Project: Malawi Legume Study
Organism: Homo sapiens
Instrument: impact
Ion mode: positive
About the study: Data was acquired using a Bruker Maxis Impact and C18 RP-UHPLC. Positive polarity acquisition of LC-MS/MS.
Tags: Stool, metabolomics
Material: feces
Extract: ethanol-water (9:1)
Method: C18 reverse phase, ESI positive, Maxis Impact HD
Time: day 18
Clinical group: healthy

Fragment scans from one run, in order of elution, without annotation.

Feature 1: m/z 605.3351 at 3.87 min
strong (>30%): 357.179 605.335
medium (5-30%): 245.130 251.151 297.149 303.166 325.288 358.182 400.933 419.901 444.713 468.890 479.233 481.239 506.551 543.897 552.161 603.284

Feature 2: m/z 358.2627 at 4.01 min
strong (>30%): 358.260
medium (5-30%): 93.069 105.069 133.109 137.135 145.103 147.119 160.121 162.140 189.171 254.197 276.873 316.118 318.696 331.191 338.256 339.235 356.263

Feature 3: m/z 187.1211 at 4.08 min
strong (>30%): 187.121
medium (5-30%): 112.994 120.982 133.038 153.956 162.009 163.011 163.944 165.052 169.064 175.045 176.073 181.023 181.954
weak (<5%): 119.974 123.074 128.109 163.111

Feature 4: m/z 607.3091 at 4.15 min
strong (>30%): 148.076 166.085 291.164 480.214 587.288 607.307
medium (5-30%): 282.138 292.163 298.124 300.141 301.152 357.150 381.176 426.154 452.217 462.207 482.219 588.288

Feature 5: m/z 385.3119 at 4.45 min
strong (>30%): 385.314
medium (5-30%): 97.063 103.057 105.074 121.103 133.101 145.100 202.975 213.164 255.200 304.057 307.168 333.181 339.224 346.106 349.291 354.159 365.894

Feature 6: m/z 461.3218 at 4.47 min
strong (>30%): 461.328
medium (5-30%): 116.036 134.103 170.087 191.080 217.110 236.994 270.237 290.152 301.000 307.082 338.158 343.723 369.195 370.153 386.045 393.006 442.848

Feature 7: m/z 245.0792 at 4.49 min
strong (>30%): 241.128 245.080
medium (5-30%): 99.988 106.073 170.909 175.027 187.159 195.011 196.094 214.111 221.997 223.118 227.149 232.116 233.128 235.083 241.019 242.129

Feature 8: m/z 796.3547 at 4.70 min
strong (>30%): 180.102 502.197 503.208 627.287 628.298 671.279 796.356
medium (5-30%): 358.176 414.140 429.165 459.218 504.214 567.258 610.293 639.030 672.283 714.352 731.180

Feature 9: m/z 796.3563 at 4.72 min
strong (>30%): 502.200 627.281 671.276 796.358
medium (5-30%): 180.101 181.098 303.140 323.107 371.163 401.176 431.173 444.202 458.204 459.205 503.207 534.193 628.285 672.282

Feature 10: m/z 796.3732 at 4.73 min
strong (>30%): 180.104 323.101 502.199 503.210 627.284 628.287 671.269
medium (5-30%): 153.081 230.096 291.115 430.156 443.183 458.199 567.275 571.807 611.462 627.227 694.149

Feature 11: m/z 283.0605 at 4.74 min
strong (>30%): 283.063
medium (5-30%): 83.086 196.054 210.935 211.076 224.047 227.069 228.078 239.066 255.070 256.199 263.237 270.120
weak (<5%): 98.065 128.023 155.050 251.040 268.030

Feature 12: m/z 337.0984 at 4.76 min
strong (>30%): 109.108 125.081 141.001 256.094 292.956 294.107 294.896 299.109 303.952 305.670 306.118 312.098 317.165 324.139 327.100 331.216 332.904 335.220

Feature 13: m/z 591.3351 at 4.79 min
strong (>30%): 343.165 344.165 589.298
medium (5-30%): 164.069 180.101 299.140 333.184 346.191 347.202 406.226 438.208 439.074 447.958 464.213 465.228 485.080 487.487 568.837

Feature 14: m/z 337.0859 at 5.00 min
strong (>30%): 83.088 99.979 177.122 190.948 191.052 206.116 245.038 248.033 261.100 282.084 298.166 309.008 313.187 319.146 324.919 331.154 331.218 335.223

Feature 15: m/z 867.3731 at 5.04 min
strong (>30%): 453.169 454.174
medium (5-30%): 455.167 456.167
weak (<5%): 114.872 210.069 371.090 409.297 437.193 438.201 448.433 452.116 455.286 471.197 556.336 734.059 788.561 825.101

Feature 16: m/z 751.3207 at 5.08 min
strong (>30%): 437.198 438.196
medium (5-30%): 225.203 303.172 324.117 383.014 425.487 463.708 520.209 538.717 549.170 621.139 624.801 640.964 646.461 678.943 691.074 694.028

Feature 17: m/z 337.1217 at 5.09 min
strong (>30%): 84.959 126.023 149.012 161.078 190.951 192.092 203.017 238.051 239.021 245.081 260.053 270.983 274.942 277.142 279.058 286.006 313.142 331.213

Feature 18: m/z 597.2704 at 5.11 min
strong (>30%): 208.063 355.267 597.274
medium (5-30%): 179.103 209.115 237.105 297.128 298.139 311.086 311.144 376.176 379.151 498.033 498.338 535.292 555.070 569.575 595.086

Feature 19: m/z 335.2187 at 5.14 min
strong (>30%): 84.958 95.087 120.013 127.084 135.100 146.926 186.998 188.998 221.927 242.040 245.191 280.131 295.025 298.867 304.034 331.177 331.732 335.216

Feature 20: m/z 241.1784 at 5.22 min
strong (>30%): 241.178
medium (5-30%): 102.094 113.057 199.115 210.079 220.007 227.944
weak (<5%): 198.125

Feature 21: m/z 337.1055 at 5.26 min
strong (>30%): 337.106
medium (5-30%): 107.041 124.073 131.050 149.134 154.012 177.050 177.087 237.128 240.974 258.140 267.193 290.903 299.243 309.011 313.204 316.240 317.185

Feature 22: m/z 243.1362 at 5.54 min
strong (>30%): 243.135
medium (5-30%): 183.995 184.089 187.019 196.049 199.061 200.985 219.128 227.195 237.101

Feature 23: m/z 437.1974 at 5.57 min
strong (>30%): 299.260 437.192
medium (5-30%): 163.152 216.058 244.102 248.002 295.090 298.029 299.222 300.258 314.259 316.179 324.853 326.195 363.669 401.417 412.189 427.878

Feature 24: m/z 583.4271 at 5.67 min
strong (>30%): 311.193 329.202 347.216 583.429
medium (5-30%): 204.973 208.061 255.251 308.170 311.161 312.196 329.152 330.199 330.229 348.222
weak (<5%): 300.097 435.757 484.970 542.034

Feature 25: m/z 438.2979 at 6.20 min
strong (>30%): 266.287 438.294
medium (5-30%): 162.954 197.011 232.998 247.085 277.060 284.298 285.293 341.251 358.655 364.069 369.127 371.701 378.832 422.285 428.972 436.264

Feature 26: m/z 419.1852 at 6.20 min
strong (>30%): 419.189
medium (5-30%): 137.057 137.967 174.904 184.055 197.111 206.943 268.303 268.986 285.107 292.956 310.136 330.206 341.199 344.885 353.716 387.234 417.244

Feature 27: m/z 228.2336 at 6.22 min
strong (>30%): 228.235
medium (5-30%): 86.917 195.118 197.062 210.990 225.931
weak (<5%): 79.055 90.973 130.123 132.057 136.045 145.100 180.008 181.980 187.000 205.967 211.065 221.156

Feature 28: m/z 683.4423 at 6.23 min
strong (>30%): 683.438
medium (5-30%): 186.089 251.008 316.993 353.202 505.260 536.383 539.525 541.517 569.774 663.311 672.272
weak (<5%): 149.069 270.991 462.735 534.127 538.525 605.288

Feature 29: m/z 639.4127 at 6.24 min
strong (>30%): 639.411
medium (5-30%): 117.089 281.010 549.026 553.298 583.306 636.453
weak (<5%): 90.068 94.972 140.981 227.057 301.673 436.740 500.285 575.115 603.796 620.044 628.415

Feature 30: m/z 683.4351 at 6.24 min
strong (>30%): 683.437
medium (5-30%): 183.096 186.081 199.093 238.041 275.995 391.204 518.306 538.522 539.532 540.542 549.222 565.721 574.207 603.898 640.448 680.459 680.501
